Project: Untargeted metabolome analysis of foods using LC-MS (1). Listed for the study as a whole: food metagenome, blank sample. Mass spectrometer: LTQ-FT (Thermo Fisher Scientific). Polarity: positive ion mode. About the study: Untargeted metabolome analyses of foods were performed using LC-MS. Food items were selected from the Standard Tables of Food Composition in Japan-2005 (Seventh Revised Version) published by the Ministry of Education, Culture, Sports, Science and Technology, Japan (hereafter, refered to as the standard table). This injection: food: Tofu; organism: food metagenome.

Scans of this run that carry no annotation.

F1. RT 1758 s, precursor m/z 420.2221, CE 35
**25-100%** 223.0644, 240.9731
**5-25%** 379.3232, 401.4200, 402.3222, 402.9880, 410.3919
**0-5%** 127.0657, 155.0353, 165.1127, 237.0753, 274.9220, 309.3486, 347.3575, 374.1597, 392.9758

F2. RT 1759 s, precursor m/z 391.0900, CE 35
**25-100%** 148.9136, 166.9768, 278.9356, 372.3771
**5-25%** 181.0464, 215.9131, 260.0350, 345.1218, 354.9731, 373.1675
**0-5%** 227.8948, 338.3030

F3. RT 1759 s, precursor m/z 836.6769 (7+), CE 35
**25-100%** 792.8314, 817.1205, 818.6257, 820.1844, 823.0215, 900.4764, 928.9634, 931.7781, 956.5472, 986.0822, 1058.6692, 1059.4717, 1152.8047, 1937.6292, 1939.5427, 1968.6007, 1980.5956, 1987.1066, 1990.9402, 1993.2557, 1993.8575, 1997.6125

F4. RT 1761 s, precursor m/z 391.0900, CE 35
**25-100%** 148.9382, 166.9975, 278.9979
**5-25%** 181.0536, 228.1794, 259.2921, 363.8059, 372.3064, 373.1099, 381.4664, 382.4498
**0-5%** 215.0046, 261.1930, 355.0444, 375.9130

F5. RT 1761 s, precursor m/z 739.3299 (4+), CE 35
**25-100%** 702.1210, 763.0455, 887.2443, 941.7792, 1845.2694, 1909.0022, 1915.7600, 1938.7688, 1945.1404, 1988.1788, 1991.6735
**5-25%** 689.3759, 697.4807, 834.7326, 881.5506, 1929.2721, 1935.6086, 1941.4537, 1984.8293, 1989.0927, 1996.0587, 1999.1028

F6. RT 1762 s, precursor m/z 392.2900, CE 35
**25-100%** 148.8970, 229.9768, 278.7386, 280.0164, 370.9268, 373.8590
**5-25%** 149.9973, 167.1780, 167.9530, 259.9746, 260.9907, 286.3407, 291.3521, 315.2640, 317.3294, 348.9501, 356.3672, 370.3160, 375.1970, 380.1533
**0-5%** 184.9451, 213.0962

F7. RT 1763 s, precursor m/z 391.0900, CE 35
**25-100%** 148.8985, 166.9205, 279.1169
**5-25%** 260.9791, 349.7073, 353.2763, 372.4263, 373.1373, 381.4252
**0-5%** 180.9290, 197.0740, 258.9344, 301.7081

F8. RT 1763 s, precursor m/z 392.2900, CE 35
**25-100%** 149.0056, 150.0120, 166.9018, 168.0520, 280.0453, 354.3234, 374.0396, 382.8579
**5-25%** 212.9247, 230.0988, 278.9275, 326.6971, 339.0118, 347.1491, 369.9839, 380.4403, 386.3627
**0-5%** 188.0533, 245.0657, 290.0119, 330.0012, 334.4081

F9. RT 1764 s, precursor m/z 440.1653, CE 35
**25-100%** 311.1325
**5-25%** 182.0275
**0-5%** 377.3112

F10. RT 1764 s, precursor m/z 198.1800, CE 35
**25-100%** 68.9370, 81.0312, 82.9004, 93.0809, 97.0033, 100.0369, 107.0309, 110.9484, 121.0717, 124.9934, 128.1402, 156.8236, 180.0414
**5-25%** 70.9076, 71.9257, 85.9552, 94.9296, 99.0422, 114.1422, 139.0974, 142.1026, 163.1501

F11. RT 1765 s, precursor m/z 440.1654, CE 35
**25-100%** 311.1955
**5-25%** 182.0088
**0-5%** 422.2205

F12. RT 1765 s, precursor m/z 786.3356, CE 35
**25-100%** 265.1053, 409.2784, 669.5603, 697.1010, 750.1707
**5-25%** 395.2609, 495.3022, 624.1397, 694.1425, 704.4199, 744.1459

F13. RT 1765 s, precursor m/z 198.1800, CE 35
**25-100%** 81.0899, 82.9839, 94.9371, 96.8732, 111.0015, 121.0209, 156.9069, 180.0285
**5-25%** 69.0179, 83.8940, 93.0222, 100.0788, 113.9974, 128.1135, 137.9786, 138.9980, 141.9932, 152.0880, 177.9072, 181.0740

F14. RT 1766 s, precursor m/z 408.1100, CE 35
**25-100%** 279.1225, 390.3684, 393.2337
**5-25%** 131.0823, 176.0344, 181.1407, 262.0797, 335.0559, 348.7982, 356.3127, 362.0714, 373.0894, 377.7712, 379.8246, 380.8212, 389.3242, 391.3251, 399.0234, 401.1231
**0-5%** 226.1830, 278.0971, 403.1554

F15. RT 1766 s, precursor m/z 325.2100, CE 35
**25-100%** 268.1886, 269.1976
**5-25%** 163.0335

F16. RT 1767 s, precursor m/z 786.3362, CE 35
**25-100%** 409.2896, 494.3934, 495.2047, 568.3024, 576.9149, 606.4629, 607.0699, 624.0093, 626.1459, 664.6463, 698.5601, 722.1400, 733.2026, 740.0776, 747.5646, 767.1822, 768.3116
**5-25%** 450.1834, 474.7984, 586.4507, 588.9636, 649.2631

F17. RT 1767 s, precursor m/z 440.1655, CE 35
**25-100%** 311.1558
**5-25%** 182.0642, 422.1942
**0-5%** 165.0040, 247.9035, 294.1513, 423.3469

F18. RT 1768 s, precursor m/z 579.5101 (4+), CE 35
**25-100%** 566.4147, 571.0032, 728.5242, 729.2667, 735.0062, 1878.9680, 1884.5380, 1952.6254, 1984.1864, 1990.4838
**5-25%** 547.4248, 709.5786, 713.1469, 722.5262, 723.3830, 1865.1178, 1892.6799, 1901.2311, 1909.0809, 1960.2225, 1966.6013, 1997.3474

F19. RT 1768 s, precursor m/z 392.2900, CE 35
**25-100%** 149.0420, 150.0281, 374.3681
**5-25%** 211.9529, 212.9668, 230.2437, 260.7292, 274.2035, 278.9764, 368.7042, 373.1648, 375.2914
**0-5%** 145.0151, 245.2566, 265.9948, 302.9268

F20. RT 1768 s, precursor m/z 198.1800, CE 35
**25-100%** 68.9020, 80.9909, 82.9411, 92.9197, 97.0249, 111.0098, 121.0027, 125.0381, 127.9892, 156.8753, 180.0321
**5-25%** 71.0314, 95.0680, 99.9738, 114.0032, 134.9808, 138.1280, 139.1258, 156.1695, 161.0623, 163.0664, 180.9564

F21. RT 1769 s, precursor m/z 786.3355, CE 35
**25-100%** 327.2101, 426.8409, 433.0901, 495.1487, 520.5626, 571.0723, 588.7929, 657.0314, 704.6907, 711.3113, 737.5024, 742.4880, 746.3835, 750.1987, 753.5164, 754.3425, 774.0403
**5-25%** 570.2958, 606.1626, 624.1459, 635.1205, 752.5748

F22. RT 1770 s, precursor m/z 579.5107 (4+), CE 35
**25-100%** 568.8732, 1904.4052, 1913.0963, 1941.1295, 1953.0516, 1956.3419, 1986.4963
**5-25%** 547.3333, 567.8580, 664.1094, 709.8249, 722.4384, 723.2795, 728.8313, 729.6616, 780.5922, 1857.7936, 1875.6315, 1943.4965, 1971.1306, 1992.4879, 1998.7513

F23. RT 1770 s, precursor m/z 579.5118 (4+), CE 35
**25-100%** 547.2930, 571.0204, 728.7886, 735.1006, 1976.8729, 1996.6808
**5-25%** 542.7031, 566.2456, 566.8701, 568.9065, 612.3049, 701.9059, 709.7684, 722.6513, 1907.2908, 1936.7362, 1963.3297, 1974.4034, 1984.4412, 1985.8615, 1992.2083, 1999.2792

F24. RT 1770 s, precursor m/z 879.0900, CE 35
**25-100%** 845.5273
**5-25%** 813.2360, 822.4782, 829.1830, 831.2252, 842.5402
**0-5%** 794.4594, 816.8885, 820.2704, 825.8079, 840.0986, 867.5475

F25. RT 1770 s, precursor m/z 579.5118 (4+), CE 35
**25-100%** 569.0639, 1975.9117, 1990.6858, 1992.0077, 1995.1002
**5-25%** 527.6981, 529.6963, 551.8003, 565.3818, 571.2856, 612.8730, 662.7143, 728.8851, 809.2466, 1853.1737, 1925.9677, 1927.4729, 1973.6217, 1981.9471, 1983.8805, 1989.0870, 1999.1193

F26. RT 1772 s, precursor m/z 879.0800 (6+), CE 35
**25-100%** 842.7197, 845.5601, 1969.5164, 1972.1102
**5-25%** 800.9885, 820.0959, 956.0778, 983.6965, 986.1990, 1010.4656, 1014.7173, 1058.8447, 1700.2361, 1907.2073, 1923.7325, 1925.1471, 1935.2521, 1962.5978, 1973.7424, 1993.0043, 1994.5353, 1995.6414

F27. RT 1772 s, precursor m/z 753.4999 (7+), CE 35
**25-100%** 719.8411, 722.4263, 845.4907, 849.8586, 1965.1893
**5-25%** 700.5123, 725.9827, 813.5927, 823.6156, 837.3046, 839.9103, 840.6144, 842.5378, 846.8144, 856.6809, 859.4918, 887.6074, 1945.9437, 1962.3992, 1970.6415, 1978.9539, 1984.5706

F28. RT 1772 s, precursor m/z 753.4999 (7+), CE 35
**25-100%** 722.3559, 845.5655, 849.8736, 859.4433, 1935.8718, 1960.5162
**5-25%** 700.1771, 714.6969, 719.7943, 788.1617, 813.4255, 826.2275, 835.7861, 840.3931, 842.4091, 1888.3785, 1921.6884, 1950.1707, 1951.6840, 1970.9574, 1987.6266, 1992.3676

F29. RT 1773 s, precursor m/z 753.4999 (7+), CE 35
**25-100%** 719.8266, 722.3172, 837.1713, 840.3127, 845.5929, 859.4639, 1920.9515, 1925.5028, 1940.2787, 1941.8969, 1950.0638, 1972.1858
**5-25%** 716.3307, 734.4917, 785.5532, 803.4871, 823.4636, 849.9122, 1736.5927, 1980.0865, 1992.1381, 1994.9257

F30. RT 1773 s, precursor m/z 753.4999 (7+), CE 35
**25-100%** 722.2806, 840.2845, 845.4951, 849.9106, 1886.8855, 1943.3488
**5-25%** 715.9037, 717.2023, 719.7198, 743.5384, 793.9354, 816.2156, 839.5354, 842.5508, 859.3710, 1914.8171, 1925.3292, 1932.2318, 1966.2377, 1988.0253, 1989.6267, 1999.1956
